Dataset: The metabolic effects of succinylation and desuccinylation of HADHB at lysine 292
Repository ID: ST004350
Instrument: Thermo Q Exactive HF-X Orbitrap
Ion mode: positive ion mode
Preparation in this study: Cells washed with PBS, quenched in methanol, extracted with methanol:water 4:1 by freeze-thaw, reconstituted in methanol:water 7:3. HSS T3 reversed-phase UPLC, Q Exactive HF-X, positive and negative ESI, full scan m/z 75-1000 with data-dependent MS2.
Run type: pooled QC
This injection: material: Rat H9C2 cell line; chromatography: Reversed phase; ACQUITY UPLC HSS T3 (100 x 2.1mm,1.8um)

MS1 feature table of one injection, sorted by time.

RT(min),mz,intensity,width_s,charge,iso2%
3.31,359.6977,9.3e5,6,-,-
3.31,478.5929,8.9e5,5,-,-
3.31,595.9351,8.4e5,8,-,-
3.31,418.4690,7.2e5,5,-,-
3.32,557.5686,4.1e6,10,2,-
3.32,312.8587,2.3e6,18,-,-
3.32,265.5108,1.8e6,27,-,-
3.32,577.3073,1.6e6,6,-,-
3.32,601.9706,1.3e6,5,3,-
3.32,585.6611,8.4e5,11,-,-
3.32,291.1008,8.3e5,9,-,-
3.32,152.0164,7.0e5,17,-,-
3.33,557.8173,5.1e6,9,-,-
3.33,288.0690,2.9e6,8,-,-
3.33,743.4252,1.5e6,9,3,-
3.33,359.4475,1.1e6,8,-,-
3.33,375.2291,7.5e5,7,-,-
3.33,501.7569,7.4e5,5,-,-
3.33,390.9823,7.2e5,10,-,-
3.34,111.1170,8.3e6,7,1,-
3.34,446.4538,6.6e6,9,-,-
3.34,391.9706,4.8e6,5,-,-
3.34,391.7187,4.1e6,6,2,-
3.34,338.6861,2.7e6,5,2,-
3.34,627.8337,2.1e6,5,2,-
3.34,558.3205,1.5e6,11,-,-
3.34,462.4962,1.5e6,14,-,-
3.34,530.7743,1.2e6,4,-,-
3.34,616.3242,1.0e6,8,-,-
3.34,368.5469,8.3e5,5,-,-
3.34,201.0888,7.8e5,38,-,-
3.36,188.1280,6.1e6,6,1,-
3.36,351.8636,5.3e6,6,3,-
3.36,170.1172,5.2e6,6,-,-
3.36,446.2566,5.0e6,11,-,-
3.36,719.4241,4.5e6,5,2,-
3.36,446.6562,4.3e6,9,-,-
3.36,679.0509,3.6e6,5,3,-
3.36,210.1101,2.9e6,6,-,-
3.36,414.2429,2.7e6,6,3,-
3.36,142.1225,2.6e6,7,-,-
3.36,313.1937,1.4e6,20,-,-
3.36,495.2386,1.1e6,7,-,-
3.36,301.1873,1.1e6,5,-,-
3.36,447.0573,9.3e5,11,-,-
3.36,462.7470,9.1e5,11,-,-
3.36,300.0900,8.9e5,5,-,-
3.36,521.9533,8.5e5,6,3,-
3.37,446.8541,2.5e6,6,-,-
3.37,169.1223,2.1e6,10,-,-
3.37,124.1121,1.1e6,5,-,-
3.37,375.4296,9.0e5,19,-,-
3.37,124.0589,7.1e5,36,-,-
3.38,245.1865,2.0e6,7,-,-
3.38,470.1583,7.5e5,6,-,-
3.39,123.1169,3.3e6,7,-,-
3.39,107.0858,2.3e6,9,-,-
3.39,559.3206,1.9e6,6,-,-
3.39,174.1128,1.4e6,9,-,-
3.39,259.1525,1.0e6,11,-,-
3.39,215.9797,9.5e5,12,-,-
3.39,827.9169,8.8e5,7,-,-
3.39,96.9224,8.7e5,70,-,-
3.41,433.2452,7.7e6,6,1,-
3.41,733.4317,4.4e6,6,2,-
3.41,313.0255,2.7e6,21,-,-
3.41,503.3058,2.2e6,6,-,-
3.41,341.6986,1.9e6,6,2,-
3.41,615.3228,1.6e6,4,-,-
3.41,586.3187,1.5e6,5,-,-
3.41,828.2615,1.4e6,6,-,-
3.41,743.0877,1.4e6,9,-,-
3.41,802.4493,1.1e6,8,-,-
3.41,492.4632,8.2e5,5,-,-
3.41,802.7777,7.8e5,7,-,-
3.41,202.9697,7.1e5,33,-,-
3.42,438.1365,2.8e6,12,-,-
3.42,555.3223,2.6e6,5,2,-
3.42,525.2875,2.0e6,7,-,-
3.42,258.1157,2.0e6,7,-,-
3.42,341.9496,1.9e6,6,-,-
3.42,157.1698,1.6e6,9,-,-
3.42,709.6488,1.5e6,6,-,-
3.42,142.0862,8.8e5,7,-,-
3.42,83.0552,8.0e5,8,-,-
3.42,126.0916,7.8e5,8,-,-
3.42,170.0815,7.3e5,17,-,-
3.43,381.1010,3.7e6,10,2,-
3.43,579.8016,2.1e6,11,-,-
3.43,298.1080,1.6e6,5,-,-
3.43,579.5481,1.3e6,5,2,-
3.43,585.2957,1.2e6,6,-,-
3.43,204.1235,1.0e6,10,-,-
3.43,202.0897,8.8e5,4,-,-
3.44,390.5344,8.1e6,7,3,-
3.44,609.8478,2.0e6,5,-,-
3.44,514.9519,9.1e5,3,-,-
3.44,437.2388,7.9e5,5,-,-
3.44,135.0808,7.5e5,34,-,-
3.46,481.2115,4.8e6,5,1,-
3.46,199.0945,3.6e6,22,-,-
3.46,260.1861,1.2e6,4,-,-
3.46,112.0762,1.1e6,11,-,-
3.46,585.7897,1.1e6,4,-,-
3.46,125.0600,7.4e5,7,-,-
3.47,407.2014,5.6e6,5,2,-
3.47,241.1091,5.1e6,7,2,-
3.47,514.2887,2.4e6,6,3,-
3.47,671.3382,1.4e6,4,2,-
3.47,671.5932,1.3e6,4,-,-
3.47,837.7454,1.0e6,5,3,-
3.47,157.1223,8.4e5,23,-,-
3.48,529.2885,4.1e6,6,2,-
3.48,332.2177,1.1e6,3,-,-
3.48,269.1356,1.1e6,25,-,-
3.48,138.0550,1.1e6,16,-,-
3.48,472.2781,1.0e6,8,-,-
3.48,239.1258,7.8e5,8,-,-
3.48,527.2937,7.1e5,4,-,-
3.48,510.1560,7.0e5,10,-,-
3.49,395.4733,5.1e6,5,-,-
3.49,387.1430,4.2e6,5,1,-
3.49,500.2792,1.6e6,5,-,-
3.49,586.3083,1.3e6,4,-,-
3.49,195.1001,1.1e6,13,-,-
3.49,395.9757,1.1e6,5,-,-
3.49,790.4326,9.1e5,4,-,-
3.49,684.1982,9.0e5,14,-,-
3.51,395.2248,4.8e6,5,2,-
3.51,683.7201,3.8e6,5,3,-
3.51,423.2333,2.9e6,5,2,-
3.51,441.0902,2.4e6,6,-,-
3.51,468.2642,2.0e6,5,-,-
3.51,505.4944,1.7e6,9,-,-
3.51,566.3140,1.5e6,5,-,-
3.51,558.4541,1.4e6,6,-,-
3.51,505.6945,1.2e6,10,-,-
3.51,149.1173,1.1e6,8,-,-
3.51,366.2023,9.8e5,4,-,-
3.51,372.2584,7.8e5,5,-,-
3.51,95.0689,7.7e5,43,-,-
3.51,586.4683,7.6e5,4,-,-
3.51,348.0706,7.5e5,5,-,-
3.51,99.5317,7.5e5,16,-,-
3.52,564.3592,7.3e6,5,1,-
3.52,577.3226,7.3e6,6,3,-
3.52,533.3046,4.0e6,6,3,-
3.52,88.2772,3.1e6,9,-,-
3.52,356.1161,2.8e6,8,-,-
3.52,558.3132,2.6e6,5,-,-
3.52,726.4363,1.9e6,5,-,-
3.52,290.1426,1.9e6,5,-,-
3.52,88.2808,1.8e6,9,-,-
3.52,217.0646,1.3e6,8,-,-
3.52,705.2279,1.2e6,5,-,-
3.52,464.2072,1.1e6,8,-,-
3.52,263.0846,1.1e6,5,-,-
3.52,632.5459,1.1e6,5,-,-
3.52,199.1326,1.0e6,11,-,-
3.52,161.0463,9.8e5,9,-,-
3.52,549.5099,9.5e5,4,-,-
3.52,526.6314,9.3e5,5,-,-
3.53,114.0377,4.1e6,10,-,-
3.53,583.3023,3.2e6,5,-,-
3.53,128.0530,2.2e6,9,-,-
3.53,583.0515,2.1e6,5,-,-
3.53,557.8095,1.5e6,6,-,-
3.53,192.1025,1.2e6,6,-,-
3.53,708.4050,1.1e6,5,-,-
3.53,623.2982,1.0e6,5,-,-
3.55,549.8078,3.1e6,5,2,-
3.55,604.8101,2.1e6,5,2,-
3.55,580.3044,1.7e6,6,-,-
3.55,270.1124,1.6e6,5,-,-
3.55,640.8318,1.4e6,6,-,-
3.55,177.1119,8.1e5,14,-,-
3.56,80.0500,9.7e6,6,-,-
3.56,518.6287,9.1e6,5,3,-
3.56,174.0587,2.2e6,9,-,-
3.56,376.1007,1.8e6,10,-,-
3.56,705.8714,1.8e6,4,2,-
3.56,585.6473,1.7e6,7,3,-
3.56,129.0915,1.5e6,17,-,-
3.56,263.1215,1.4e6,9,-,-
3.56,397.0817,1.0e6,13,-,-
3.56,439.6367,9.2e5,5,-,-
3.57,335.1065,7.0e6,10,1,-
3.57,740.4348,2.2e6,5,-,-
3.57,311.1202,2.1e6,11,-,-
3.57,316.2239,1.5e6,4,-,-
3.57,585.4802,1.4e6,3,3,-
3.57,416.0949,8.0e5,4,-,-
3.57,391.0719,7.9e5,5,-,-
3.58,669.5680,4.0e6,5,1,-
3.58,519.6253,2.8e6,6,-,-
3.58,359.1342,1.6e6,5,-,-
3.58,705.6224,1.5e6,5,2,-
3.58,309.1812,1.5e6,4,-,-
3.58,152.0165,1.4e6,9,-,-
3.58,634.8658,1.3e6,4,-,-
